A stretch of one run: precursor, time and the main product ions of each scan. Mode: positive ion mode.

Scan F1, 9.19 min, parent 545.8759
#1 133.087 100
#2 177.115 38
#3 199.088 30
#4 377.210 37

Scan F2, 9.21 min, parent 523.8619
#1 133.086 76
#2 144.078 61
#3 166.089 56
#4 177.112 100
#5 183.211 29
#6 188.102 36
#7 221.138 24
#8 333.192 28
#9 377.213 34
#10 421.236 24
#11 507.286 25

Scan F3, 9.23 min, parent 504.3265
#1 133.086 8
#2 144.077 9
#3 166.092 8
#4 177.110 22
#5 333.191 6
#6 377.216 6
#7 501.324 8
#8 504.326 100

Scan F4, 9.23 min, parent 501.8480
#1 133.086 100
#2 144.076 77
#3 166.092 30
#4 177.110 63
#5 221.144 34
#6 289.163 32
#7 333.183 28
#8 334.187 27
#9 377.210 54
#10 419.232 28
#11 427.306 28

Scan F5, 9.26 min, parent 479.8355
#1 133.087 75
#2 144.078 100
#3 166.088 96
#4 177.109 95
#5 221.137 58
#6 289.163 54
#7 333.184 85
#8 377.214 82
#9 378.214 39
#10 419.222 39
#11 443.302 45

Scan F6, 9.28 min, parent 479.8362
#1 144.077 57
#2 177.112 60
#3 333.187 100
#4 419.228 57
#5 421.235 59

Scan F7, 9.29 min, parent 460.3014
#1 133.087 8
#2 333.185 11
#3 460.300 100

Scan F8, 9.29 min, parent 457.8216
#1 133.086 66
#2 144.076 61
#3 177.113 100
#4 377.214 69
#5 421.240 61

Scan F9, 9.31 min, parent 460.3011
#1 133.088 9
#2 333.181 9
#3 457.286 8
#4 457.346 9
#5 460.302 100

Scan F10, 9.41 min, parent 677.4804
#1 677.481 100
#2 677.960 3

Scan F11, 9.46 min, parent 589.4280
#1 586.722 2
#2 589.428 100

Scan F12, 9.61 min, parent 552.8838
#1 133.087 100
#2 146.092 44
#3 166.088 50
#4 177.111 98
#5 221.139 52
#6 377.215 40
#7 427.303 50

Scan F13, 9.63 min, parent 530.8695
#1 133.085 100
#2 144.075 98
#3 166.095 34
#4 177.111 88
#5 221.136 36
#6 287.147 33
#7 289.163 46
#8 333.185 66
#9 377.222 34
#10 529.369 73

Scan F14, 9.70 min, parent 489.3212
#1 133.086 12
#2 144.077 6
#3 221.138 6
#4 333.194 6
#5 487.361 7
#6 489.321 100

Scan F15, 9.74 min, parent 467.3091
#1 133.087 11
#2 144.077 9
#3 177.110 16
#4 333.187 9
#5 377.211 9
#6 467.306 100

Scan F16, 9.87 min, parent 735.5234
#1 735.522 100

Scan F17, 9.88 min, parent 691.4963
#1 166.091 6
#2 691.497 100

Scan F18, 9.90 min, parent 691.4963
#1 689.432 2
#2 691.497 100

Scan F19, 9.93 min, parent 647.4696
#1 177.111 1
#2 647.470 100

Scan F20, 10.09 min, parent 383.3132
#1 212.235 14
#2 368.388 6
#3 383.314 100

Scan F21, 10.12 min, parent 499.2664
#1 142.940 13
#2 496.822 6
#3 499.266 100

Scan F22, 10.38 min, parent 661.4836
#1 661.488 100

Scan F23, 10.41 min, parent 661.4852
#1 283.264 2
#2 661.486 100

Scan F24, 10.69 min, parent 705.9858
#1 133.088 100
#2 144.079 83
#3 166.090 82
#4 177.113 67
#5 188.101 56
#6 232.131 45
#7 377.212 42
#8 421.242 45
#9 507.281 40

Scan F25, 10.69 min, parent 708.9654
#1 133.084 7
#2 144.076 11
#3 166.087 17
#4 177.109 9
#5 708.965 100

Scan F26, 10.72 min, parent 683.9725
#1 102.068 32
#2 133.086 100
#3 144.078 64
#4 166.089 86
#5 177.112 62
#6 188.101 44
#7 221.138 34
#8 232.130 27
#9 377.219 33
#10 421.236 31
#11 471.320 31

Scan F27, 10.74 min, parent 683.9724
#1 111.117 24
#2 133.086 100
#3 144.076 72
#4 166.089 39
#5 177.112 84
#6 188.102 24
#7 314.244 28
#8 333.185 35
#9 377.215 31
#10 515.369 27
#11 613.347 28

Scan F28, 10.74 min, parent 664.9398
#1 144.077 12
#2 166.092 20
#3 177.114 11
#4 188.104 7
#5 664.939 100

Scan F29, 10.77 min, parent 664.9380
#1 133.085 6
#2 144.076 5
#3 166.091 5
#4 175.097 4
#5 177.114 12
#6 188.099 4
#7 221.139 3
#8 265.163 5
#9 377.213 5
#10 421.233 4
#11 613.341 5
#12 664.938 100

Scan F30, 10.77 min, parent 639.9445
#1 133.086 93
#2 144.075 100
#3 166.091 39
#4 177.113 79
#5 188.104 37
#6 221.139 49

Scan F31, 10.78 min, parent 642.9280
#1 133.087 8
#2 144.077 7
#3 166.090 4
#4 177.113 7
#5 188.101 5
#6 221.135 5
#7 377.208 5
#8 642.925 100

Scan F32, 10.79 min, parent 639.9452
#1 133.085 100
#2 134.092 16
#3 144.077 53
#4 166.088 41
#5 177.111 48
#6 221.138 16
#7 232.136 17
#8 289.160 17
#9 333.188 22
#10 375.201 19
#11 377.213 44
#12 421.238 16

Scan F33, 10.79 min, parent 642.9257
#1 133.088 4
#2 134.091 3
#3 144.077 6
#4 166.089 6
#5 177.112 8
#6 221.138 4
#7 232.125 3
#8 289.158 4
#9 333.188 5
#10 377.216 5
#11 421.239 4
#12 471.338 3
#13 613.327 3
#14 642.925 100

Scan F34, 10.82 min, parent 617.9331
#1 117.090 29
#2 133.085 94
#3 134.090 27
#4 144.076 87
#5 166.089 51
#6 175.097 25
#7 177.111 100
#8 221.135 38
#9 289.161 32
#10 333.183 34
#11 377.204 48
#12 419.229 23
#13 435.216 23
#14 613.346 35
#15 615.443 87

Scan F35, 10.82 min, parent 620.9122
#1 133.086 9
#2 144.079 6
#3 166.088 6
#4 177.108 7
#5 221.139 5
#6 377.203 6
#7 499.351 5
#8 620.909 100

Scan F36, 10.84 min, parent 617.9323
#1 117.087 20
#2 133.086 48
#3 144.076 25
#4 155.095 15
#5 166.089 51
#6 177.111 100
#7 188.102 20
#8 283.264 18
#9 289.172 16
#10 333.194 16
#11 377.221 25
#12 421.245 24
#13 485.345 18
#14 543.390 16
#15 615.437 28

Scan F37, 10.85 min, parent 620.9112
#1 133.088 5
#2 144.074 6
#3 177.111 12
#4 283.266 6
#5 377.212 8
#6 620.910 100

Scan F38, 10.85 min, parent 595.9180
#1 133.084 34
#2 144.076 85
#3 166.089 30
#4 175.092 32
#5 177.112 100
#6 221.135 38
#7 377.214 29
#8 421.232 58
#9 525.298 30

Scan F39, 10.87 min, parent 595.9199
#1 133.087 73
#2 144.075 100
#3 166.089 23
#4 177.113 90
#5 188.100 38
#6 221.139 55
#7 331.169 24
#8 333.188 21
#9 375.204 23
#10 377.219 35
#11 378.210 20
#12 421.241 22
#13 525.288 25
#14 529.360 24
#15 569.307 36

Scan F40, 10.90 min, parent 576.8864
#1 144.078 7
#2 177.111 8
#3 188.103 8
#4 221.144 6
#5 377.218 7
#6 569.327 6
#7 576.884 100

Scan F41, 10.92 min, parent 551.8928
#1 133.086 66
#2 144.077 43
#3 166.090 74
#4 177.111 100
#5 178.110 27
#6 221.138 34
#7 375.195 29
#8 377.213 59
#9 525.280 25

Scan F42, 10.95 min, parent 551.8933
#1 122.063 42
#2 133.086 93
#3 144.076 36
#4 166.092 37
#5 177.110 100
#6 221.138 35
#7 333.187 68
#8 421.242 37

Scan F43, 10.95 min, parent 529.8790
#1 124.079 32
#2 133.086 76
#3 166.088 68
#4 177.113 100
#5 377.212 49
#6 419.226 31
#7 525.284 34

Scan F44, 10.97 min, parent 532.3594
#1 133.088 12
#2 144.076 9
#3 166.090 5
#4 177.112 11
#5 188.102 5
#6 377.215 8
#7 421.242 7
#8 525.284 8
#9 532.359 100

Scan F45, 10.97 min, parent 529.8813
#1 133.086 81
#2 144.076 45
#3 177.111 100
#4 188.103 30
#5 221.139 49
#6 333.189 32
#7 463.248 36
#8 525.291 67
#9 526.282 37

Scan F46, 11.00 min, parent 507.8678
#1 133.086 100
#2 144.078 57
#3 166.092 60
#4 177.112 80
#5 421.251 75
#6 481.263 85

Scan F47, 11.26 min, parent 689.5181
#1 689.517 100

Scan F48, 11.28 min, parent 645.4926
#1 645.492 100

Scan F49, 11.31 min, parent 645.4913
#1 645.491 100

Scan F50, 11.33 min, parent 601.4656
#1 601.466 100

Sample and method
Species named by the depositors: Homo sapiens
Instrument: maXis
Preparation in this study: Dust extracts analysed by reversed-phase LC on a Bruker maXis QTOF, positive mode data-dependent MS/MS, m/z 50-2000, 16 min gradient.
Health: asthma
Material: child mattress dust
Data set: Mattress Dust
MassIVE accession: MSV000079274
